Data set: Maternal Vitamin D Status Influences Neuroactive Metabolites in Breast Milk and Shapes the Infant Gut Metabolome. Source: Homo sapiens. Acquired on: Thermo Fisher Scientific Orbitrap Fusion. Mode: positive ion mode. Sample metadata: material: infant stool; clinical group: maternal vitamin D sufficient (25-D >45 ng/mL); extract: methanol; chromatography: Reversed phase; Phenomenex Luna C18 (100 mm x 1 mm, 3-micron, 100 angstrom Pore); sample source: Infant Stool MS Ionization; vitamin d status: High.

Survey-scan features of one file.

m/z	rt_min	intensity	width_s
149.956	35.64	1.1e5	55
148.019	35.64	2.6e4	93
138.995	35.65	6.8e4	68
153.011	35.65	3.4e4	63
110.522	35.65	3.1e4	14
372.304	35.65	1.6e4	6
371.293	35.66	2.6e4	2
303.058	35.66	1.8e4	67
258.886	35.68	2.8e4	78
371.301	35.70	4.9e4	4
155.974	35.71	2.9e4	107
152.995	35.72	7.8e4	74
241.884	35.72	1.8e4	57
130.008	35.73	4.7e4	84
242.011	35.73	2.0e4	74
306.892	35.73	1.9e4	74
158.958	35.75	1.7e4	7
186.952	35.75	1.7e4	5
303.884	35.77	8.4e4	74
155.991	35.77	3.0e4	75
188.960	35.77	2.6e4	86
186.961	35.77	1.9e4	20
158.965	35.77	1.9e4	21
170.981	35.78	4.2e4	78
217.957	35.78	1.9e4	24
371.364	35.79	1.7e4	10
158.957	35.80	2.0e4	22
186.951	35.80	1.8e4	4
197.993	35.80	1.6e4	66
208.420	35.80	1.6e4	9
183.989	35.81	2.4e4	62
287.889	35.83	1.7e4	53
138.991	35.83	1.7e4	70
155.994	35.85	5.7e4	73
110.522	35.86	2.5e4	5
148.958	35.86	1.8e4	44
371.329	35.86	8.0e4	10
158.965	35.86	1.8e4	13
186.961	35.86	1.8e4	23
145.930	35.89	2.5e4	86
254.148	35.90	3.3e4	59
304.891	35.91	7.4e4	70
372.304	35.91	1.7e4	11
114.967	35.92	2.8e4	98
488.242	35.92	2.6e4	79
217.957	35.93	2.0e4	15
130.492	35.93	1.7e4	40
143.040	35.94	2.6e4	94
110.522	35.94	2.2e4	2
135.992	35.96	2.3e4	70
126.956	35.96	4.5e4	95
494.811	35.96	3.4e4	55
275.889	35.96	2.5e4	76
110.522	35.96	2.0e4	7
141.983	35.97	9.3e4	6
159.965	35.99	8.3e4	84
516.237	35.99	6.3e4	96
354.136	35.99	4.5e4	78
371.329	36.00	8.5e4	10
174.977	36.00	2.0e4	79
371.329	36.01	8.4e4	7
186.961	36.01	2.1e4	18
158.965	36.01	2.1e4	12
141.983	36.02	8.7e4	9
180.990	36.02	2.6e4	79
117.935	36.02	2.0e4	66
408.787	36.03	1.6e4	46
115.964	36.03	1.3e5	6
187.960	36.03	1.2e5	98
371.295	36.03	2.5e4	12
517.241	36.03	1.9e4	84
397.191	36.03	1.6e4	74
200.991	36.05	1.5e4	34
159.969	36.05	7.8e4	69
186.951	36.05	1.6e4	3
187.957	36.06	6.7e4	94
276.897	36.06	2.7e4	72
167.982	36.07	5.6e4	82
159.962	36.08	6.0e4	80
160.966	36.08	1.9e4	79
110.522	36.08	1.9e4	4
371.262	36.09	1.7e4	9
227.983	36.10	1.1e5	86
371.300	36.10	5.2e4	4
158.957	36.10	2.1e4	7
127.967	36.11	3.6e4	81
254.949	36.12	1.5e4	70
186.951	36.12	2.1e4	5
130.966	36.13	1.1e5	112
141.983	36.13	7.7e4	33
236.939	36.13	7.0e4	85
372.304	36.13	1.9e4	7
110.522	36.15	1.7e4	2
156.991	36.16	1.3e5	5
115.964	36.16	1.3e5	8
171.993	36.16	8.7e4	103
148.977	36.16	8.2e4	126
232.980	36.16	4.5e4	80
217.957	36.16	2.1e4	10
371.329	36.17	8.0e4	4
372.304	36.20	1.8e4	4
371.266	36.21	1.9e4	4
186.951	36.22	2.0e4	6
129.954	36.23	1.5e4	80
158.957	36.25	1.8e4	10
204.967	36.28	1.3e5	113
186.961	36.28	2.0e4	18
371.300	36.30	5.2e4	2
217.957	36.30	1.8e4	2
186.951	36.30	1.8e4	7
371.329	36.32	9.4e4	9
158.965	36.32	1.8e4	13
115.964	36.34	1.1e5	5
217.957	36.34	1.8e4	2
294.863	36.35	4.4e4	75
371.329	36.36	8.0e4	11
186.961	36.36	1.7e4	18
217.956	36.38	1.8e4	2
158.957	36.39	1.7e4	6
371.296	36.43	2.8e4	6
372.304	36.43	1.5e4	5
186.951	36.47	1.5e4	27
158.957	36.47	1.5e4	7
190.993	36.48	1.6e4	56
115.964	36.49	1.2e5	9
217.957	36.49	1.8e4	24
242.982	36.52	1.9e4	103
371.301	36.55	4.9e4	4
371.329	36.58	1.0e5	4
186.962	36.58	2.3e4	3
158.965	36.58	2.1e4	33
199.975	36.58	5.2e4	46
176.952	36.60	1.8e4	67
371.330	36.62	7.4e4	2
371.296	36.62	3.7e4	16
115.964	36.64	9.9e4	3
170.961	36.68	1.9e4	59
295.852	36.68	1.7e4	68
371.300	36.71	6.0e4	2
293.855	36.71	4.7e4	75
201.976	36.71	7.4e4	30
203.971	36.71	3.2e4	50
174.957	36.72	4.8e4	117
371.301	36.73	8.2e4	4
131.930	36.75	3.7e4	49
176.954	36.75	1.5e4	24
284.834	36.76	3.7e4	27
149.940	36.76	2.8e4	43
286.831	36.76	2.4e4	23
317.829	36.76	1.5e4	11
337.795	36.77	2.6e4	8
372.303	36.77	1.6e4	2
312.829	36.77	1.5e4	20
304.797	36.78	2.3e4	11
339.792	36.78	1.9e4	8
335.798	36.78	1.6e4	9
371.331	36.79	8.6e4	4
371.340	36.79	2.8e4	9
189.959	36.79	1.7e4	14
176.927	36.80	3.7e4	16
324.853	36.80	2.2e4	22
315.832	36.81	1.6e4	13
372.303	36.82	1.6e4	8
326.850	36.82	1.5e4	16
302.800	36.84	2.6e4	11
316.821	36.84	1.9e4	8
147.065	36.84	1.1e5	107
371.292	36.91	2.4e4	6
371.300	36.92	6.9e4	6
371.366	36.95	2.2e4	7
291.951	36.95	1.8e4	106
158.949	36.98	3.0e4	12
178.960	37.00	1.7e4	15
175.952	37.01	1.9e4	10
371.299	37.03	6.2e4	5
176.959	37.03	2.6e4	13
220.937	37.03	1.6e4	8
320.874	37.04	4.2e4	9
203.946	37.04	2.3e4	12
321.882	37.04	1.6e4	10
275.889	37.05	4.8e4	12
371.300	37.06	5.8e4	7
371.266	37.11	1.7e4	7
372.304	37.11	1.7e4	6
115.964	37.12	1.0e5	24
141.983	37.14	4.1e4	8
371.329	37.20	8.8e4	8
371.365	37.27	1.8e4	7
372.304	37.29	1.9e4	10
371.336	37.32	2.5e4	8
183.989	37.34	1.5e4	57
372.304	37.38	1.9e4	9
115.964	37.39	1.0e5	27
371.300	37.62	6.0e4	6
371.300	37.74	6.0e4	3
372.303	37.79	1.7e4	4
371.263	37.79	1.5e4	27
371.366	37.81	1.6e4	9
371.331	37.82	6.5e4	2
116.107	37.84	4.9e4	2
371.329	37.85	7.7e4	27
165.983	37.87	1.6e4	24
372.304	37.90	1.7e4	9
115.964	37.91	1.0e5	24
371.300	37.97	5.9e4	6
371.301	38.09	6.9e4	11
372.303	38.10	1.8e4	5
371.366	38.20	1.8e4	18
371.301	38.24	5.9e4	8
371.288	38.25	1.5e4	4
372.304	38.29	1.8e4	2
115.964	38.34	9.5e4	16
371.263	38.36	1.8e4	10
372.304	38.38	1.6e4	5
371.301	38.45	6.0e4	7
371.329	38.46	5.7e4	5
115.964	38.48	9.2e4	4
129.055	38.49	1.2e5	5
371.300	38.51	7.0e4	5
371.342	38.52	1.8e4	10
371.344	38.62	1.5e4	2
371.300	38.65	6.1e4	9
371.329	38.68	7.8e4	22
129.055	38.71	1.3e5	4
171.102	38.76	1.5e4	10
129.055	38.80	1.3e5	11
371.300	38.82	5.4e4	9
372.304	38.85	1.7e4	12
371.264	38.86	1.5e4	9
372.304	38.98	1.6e4	4
371.329	39.01	5.8e4	2
171.102	39.02	1.6e4	19
129.055	39.07	1.3e5	14
371.329	39.07	6.2e4	7
371.292	39.25	1.5e4	12
171.102	39.27	1.7e4	10
371.366	39.27	1.5e4	5
371.301	39.33	7.0e4	22
